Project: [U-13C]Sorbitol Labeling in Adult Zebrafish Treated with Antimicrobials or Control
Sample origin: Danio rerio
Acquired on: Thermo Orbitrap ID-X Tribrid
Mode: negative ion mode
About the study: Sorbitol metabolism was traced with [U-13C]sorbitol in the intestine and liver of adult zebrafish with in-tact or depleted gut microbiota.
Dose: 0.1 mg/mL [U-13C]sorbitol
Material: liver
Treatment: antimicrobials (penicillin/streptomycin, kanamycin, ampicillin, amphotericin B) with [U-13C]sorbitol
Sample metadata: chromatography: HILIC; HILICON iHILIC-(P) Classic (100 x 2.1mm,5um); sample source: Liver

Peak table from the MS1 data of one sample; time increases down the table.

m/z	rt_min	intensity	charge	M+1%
88.041	10.29	7.9e4	-	-
102.057	10.30	5.6e3	-	-
112.052	10.31	1.0e4	-	-
287.050	10.31	7.9e3	-	-
154.012	10.31	3.9e3	-	-
115.004	10.32	1.1e4	-	-
217.007	10.32	5.9e3	-	-
89.025	10.33	9.5e4	-	-
73.030	10.33	2.8e4	-	-
132.868	10.33	1.1e4	-	-
214.033	10.33	7.0e3	1	10
88.040	10.34	8.2e4	-	-
160.061	10.34	1.6e4	-	-
403.556	10.34	7.7e3	-	-
87.009	10.34	5.5e3	-	-
114.019	10.34	5.1e3	-	-
236.015	10.34	4.0e3	-	-
213.017	10.35	4.6e3	-	-
109.040	10.35	3.3e3	-	-
106.041	10.36	5.4e3	-	-
111.020	10.37	4.5e3	-	-
134.894	10.37	3.8e3	-	-
95.025	10.39	3.4e3	-	-
114.936	10.40	2.7e4	-	-
156.991	10.40	2.2e4	-	-
127.897	10.40	7.8e3	-	-
121.031	10.40	3.8e3	-	-
102.056	10.40	3.3e3	-	-
141.013	10.41	6.6e3	-	-
121.031	10.42	4.9e3	-	-
75.009	10.42	3.3e3	-	-
142.020	10.43	5.0e4	-	-
103.040	10.43	3.2e4	-	-
273.038	10.43	1.7e4	1	9
89.024	10.44	1.1e5	-	-
217.003	10.44	3.6e4	-	-
664.117	10.44	3.0e4	1	25
147.030	10.44	2.8e4	-	-
130.087	10.44	2.6e4	-	-
162.041	10.44	1.2e4	-	-
248.973	10.44	7.7e3	-	-
82.041	10.44	5.7e3	-	-
182.989	10.45	1.0e5	-	-
162.982	10.45	4.4e4	-	-
563.183	10.45	4.2e4	1	23
94.981	10.45	3.7e4	-	-
143.035	10.45	7.2e3	-	-
144.030	10.45	3.6e3	-	-
120.038	10.46	2.5e4	-	-
255.233	10.46	2.2e4	1	18
145.050	10.46	1.3e4	1	8
293.176	10.46	1.1e4	-	-
202.079	10.46	6.7e3	-	-
270.101	10.46	5.2e3	-	-
141.019	10.47	1.9e4	-	-
503.162	10.47	1.8e4	1	19
116.072	10.47	1.2e4	1	8
116.934	10.47	1.0e4	-	-
88.004	10.48	5.2e3	-	-
121.031	10.49	4.5e3	-	-
75.009	10.51	1.1e4	-	-
115.040	10.51	6.2e3	-	-
201.025	10.51	5.9e3	-	-
223.020	10.52	6.2e3	-	-
121.029	10.52	5.8e3	-	-
89.024	10.53	1.1e5	-	-
129.056	10.53	6.1e3	-	-
181.009	10.53	3.7e3	-	-
82.041	10.53	3.4e3	-	-
126.031	10.53	3.3e3	-	-
83.025	10.54	2.1e4	1	2
87.003	10.54	3.8e3	-	-
68.996	10.55	4.5e4	-	-
94.981	10.56	4.8e4	-	-
87.009	10.56	1.0e4	-	-
143.021	10.56	6.8e3	-	-
223.021	10.56	5.0e3	-	-
89.025	10.57	1.1e5	-	-
114.936	10.57	2.7e4	-	-
99.006	10.57	2.1e4	-	-
243.009	10.57	7.6e3	-	-
127.015	10.57	5.8e3	-	-
124.040	10.57	4.3e3	-	-
204.970	10.57	3.8e3	-	-
143.991	10.57	3.7e3	-	-
76.970	10.57	3.4e3	-	-
112.052	10.58	1.0e4	-	-
89.024	10.59	1.0e5	-	-
101.061	10.59	4.7e3	-	-
78.959	10.60	4.8e4	-	-
147.946	10.60	9.3e3	-	-
143.108	10.60	3.7e3	-	-
125.900	10.61	4.5e4	-	-
174.016	10.61	1.3e4	-	-
173.010	10.61	5.8e3	-	-
156.998	10.61	3.3e3	-	-
149.944	10.62	4.0e3	-	-
156.001	10.63	3.8e3	-	-
134.866	10.64	4.3e3	-	-
247.049	10.65	6.9e3	-	-
365.002	10.66	6.4e3	-	-
335.012	10.66	4.2e3	-	-
174.016	10.67	3.3e4	-	-
253.009	10.67	2.0e4	1	7
234.002	10.67	7.0e3	-	-
96.970	10.68	1.7e4	-	-
343.020	10.69	1.8e4	1	7
173.010	10.70	1.3e4	-	-
171.002	10.70	8.3e3	-	-
167.035	10.70	3.6e3	-	-
111.009	10.71	3.2e3	-	-
205.035	10.72	4.9e3	-	-
495.043	10.72	4.4e3	1	17
356.995	10.72	3.6e3	-	-
78.959	10.73	1.1e5	-	-
127.001	10.73	3.2e3	-	-
73.030	10.75	6.8e4	-	-
193.035	10.75	5.3e3	-	-
188.056	10.75	4.5e3	-	-
405.031	10.76	4.6e3	-	-
99.009	10.76	3.5e3	-	-
151.043	10.76	3.4e3	-	-
125.900	10.77	4.0e4	-	-
96.970	10.77	1.5e4	-	-
73.030	10.78	9.1e4	-	-
196.938	10.80	3.4e3	-	-
171.102	10.80	3.4e3	-	-
73.030	10.81	9.8e4	1	2
156.991	10.81	2.0e4	-	-
116.935	10.81	6.4e3	-	-
119.037	10.82	1.1e4	-	-
125.900	10.83	3.9e4	-	-
117.021	10.83	2.2e4	-	-
99.008	10.83	1.1e4	-	-
141.013	10.83	4.0e3	-	-
78.959	10.84	2.8e4	-	-
116.072	10.84	8.1e3	-	-
75.009	10.84	4.3e3	-	-
121.031	10.84	3.6e3	-	-
89.025	10.85	9.7e4	-	-
547.122	10.85	1.3e4	-	-
143.021	10.85	5.9e3	-	-
487.101	10.85	5.6e3	1	19
124.017	10.85	5.2e3	-	-
143.991	10.85	4.0e3	-	-
78.959	10.86	7.4e4	-	-
141.013	10.86	6.8e3	-	-
120.038	10.87	1.9e4	-	-
112.052	10.87	8.5e3	-	-
99.009	10.88	1.1e4	-	-
89.025	10.89	9.6e4	-	-
125.900	10.89	3.5e4	-	-
146.966	10.90	9.7e4	-	-
304.018	10.91	3.8e3	-	-
201.997	10.91	3.8e3	-	-
119.037	10.94	1.1e4	-	-
119.038	10.95	7.1e3	-	-
222.015	10.96	1.7e4	-	-
141.020	10.97	1.9e4	-	-
281.031	10.97	5.7e3	-	-
127.015	10.97	3.9e3	-	-
131.035	10.98	2.9e4	1	7
293.178	10.98	5.8e3	-	-
89.025	10.99	9.3e4	-	-
168.991	11.00	4.9e4	1	2
174.041	11.00	2.9e4	1	5
178.972	11.00	1.2e4	-	-
222.044	11.00	3.3e3	-	-
120.038	11.01	1.0e4	-	-
300.049	11.01	5.9e3	-	-
237.989	11.02	1.0e4	-	-
83.026	11.03	5.5e3	-	-
112.052	11.03	3.6e3	-	-
255.235	11.04	6.5e3	-	-
266.968	11.04	6.0e3	-	-
237.991	11.04	5.9e3	-	-
174.043	11.05	4.5e3	-	-
140.918	11.07	7.3e3	-	-
114.937	11.08	4.8e3	-	-
347.053	11.08	3.9e3	-	-
216.929	11.09	1.8e4	-	-
97.974	11.09	3.8e3	-	-
314.906	11.10	1.0e4	-	-
216.930	11.10	9.0e3	-	-
390.901	11.11	1.9e4	-	-
412.883	11.11	5.9e3	-	-
140.013	11.12	1.6e4	-	-
369.023	11.12	5.5e3	1	14
272.934	11.12	4.6e3	-	-
488.878	11.12	3.8e3	-	-
445.018	11.13	7.8e4	1	7
155.003	11.13	9.4e3	-	-
542.995	11.13	6.3e3	1	18
178.973	11.14	9.3e4	-	-
198.918	11.14	6.0e3	-	-
130.088	11.14	3.9e3	-	-
272.936	11.14	3.3e3	-	-
80.963	11.15	4.4e3	-	-
349.046	11.16	5.6e3	-	-
94.981	11.16	5.2e3	-	-
